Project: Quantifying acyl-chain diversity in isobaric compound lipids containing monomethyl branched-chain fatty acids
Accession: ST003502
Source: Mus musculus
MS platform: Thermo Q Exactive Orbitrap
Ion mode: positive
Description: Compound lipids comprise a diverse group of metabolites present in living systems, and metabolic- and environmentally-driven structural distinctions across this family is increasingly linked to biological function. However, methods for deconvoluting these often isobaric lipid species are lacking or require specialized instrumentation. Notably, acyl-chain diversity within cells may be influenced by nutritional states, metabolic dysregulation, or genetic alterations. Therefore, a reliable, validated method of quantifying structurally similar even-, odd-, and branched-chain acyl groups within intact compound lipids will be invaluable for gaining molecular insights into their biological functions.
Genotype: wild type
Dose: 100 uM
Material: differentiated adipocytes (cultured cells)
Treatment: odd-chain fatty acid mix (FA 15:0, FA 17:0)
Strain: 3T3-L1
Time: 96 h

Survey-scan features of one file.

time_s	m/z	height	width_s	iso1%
1168	549.487	2.3e6	7	41
1168	818.626	8.3e5	7	49
1168	1380.006	8.0e5	5	80
1169	450.357	2.2e6	18	-
1169	738.503	1.6e6	8	40
1169	1406.022	1.2e6	5	84
1169	1430.017	8.1e5	4	70
1169	1474.085	6.3e5	7	101
1169	846.600	4.9e5	6	62
1169	1510.082	4.3e5	10	54
1169	777.610	4.1e5	6	53
1170	660.495	3.4e6	7	37
1170	575.503	2.2e6	8	37
1170	1456.035	1.3e6	6	80
1170	1432.033	1.1e6	6	76
1170	762.504	8.9e5	8	58
1170	668.618	8.7e5	8	49
1170	599.503	8.4e5	6	41
1170	817.641	4.4e5	9	-
1170	736.585	4.1e5	11	-
1170	1480.035	3.5e5	4	80
1170	842.625	2.1e6	6	49
1170	1482.050	6.6e5	6	87
1170	824.577	4.1e5	7	40
1171	863.562	4.8e5	8	39
1172	792.552	2.9e6	7	41
1172	603.534	2.6e6	9	39
1172	868.640	1.2e6	6	51
1172	730.572	1.1e6	11	58
1172	1436.066	1.0e6	5	104
1172	788.519	8.3e5	6	39
1172	727.571	6.7e5	7	-
1172	1460.066	6.6e5	8	75
1172	625.518	4.9e5	8	47
1172	1490.112	4.3e5	6	-
1172	1425.134	3.8e5	4	77
1173	540.534	2.2e6	6	43
1173	686.511	1.0e6	7	46
1173	1478.115	9.8e5	6	124
1173	1486.083	8.6e5	6	94
1174	1440.099	3.3e6	5	89
1174	522.596	1.5e6	7	41
1174	778.573	1.5e6	6	40
1174	1512.101	5.2e5	5	-
1174	837.544	4.9e5	15	-
1175	1504.131	1.2e6	9	99
1175	1462.081	7.5e5	7	74
1175	1528.133	6.3e5	4	140
1175	830.567	5.4e5	8	78
1175	910.547	3.6e5	6	-
1176	904.590	3.5e6	5	54
1176	739.573	7.5e5	5	-
1176	762.543	4.8e5	4	-
1176	752.604	4.8e5	4	-
1177	509.503	3.7e6	7	32
1177	1530.144	2.2e6	6	94
1177	1554.146	1.9e6	6	87
1177	909.548	5.9e5	9	-
1177	232.236	5.1e5	8	-
1178	610.623	1.4e6	9	46
1178	568.493	7.9e5	6	52
1178	1633.125	4.2e5	5	119
1178	1581.161	4.1e5	3	-
1178	533.455	3.4e5	4	-
1179	1462.123	2.7e6	6	85
1179	747.628	1.3e6	7	-
1179	1546.164	5.1e5	8	-
1180	1512.136	2.1e6	7	98
1180	579.524	8.5e5	8	-
1180	596.609	7.2e5	9	59
1180	746.699	7.0e5	9	-
1181	1488.141	9.8e5	4	102
1182	1542.148	2.9e6	5	87
1182	1538.153	1.6e6	6	88
1182	1568.163	1.2e6	5	76
1182	800.577	9.0e5	5	-
1182	744.545	8.5e5	9	-
1182	1564.162	5.7e5	6	73
1182	772.490	4.1e5	7	-
1182	1533.150	4.1e5	9	-
1183	513.536	3.5e6	7	37
1183	531.547	1.8e6	8	38
1183	1521.099	6.1e5	4	-
1183	1524.102	5.0e5	5	89
1183	826.593	4.8e5	8	72
1184	1146.325	3.6e5	4	84
1185	506.492	2.1e6	7	30
1185	818.605	2.0e6	9	52
1185	770.509	1.3e6	7	48
1185	818.566	9.6e5	9	70
1185	610.184	8.0e5	9	-
1185	796.523	6.2e5	6	60
1185	611.183	5.3e5	9	61
1185	814.574	4.9e5	8	38
1185	800.517	4.0e5	5	-
1186	524.503	9.4e5	8	44
1186	429.240	4.5e5	6	-
1187	464.373	3.5e6	8	33
1187	413.266	3.1e6	6	27
1187	492.404	2.7e6	9	34
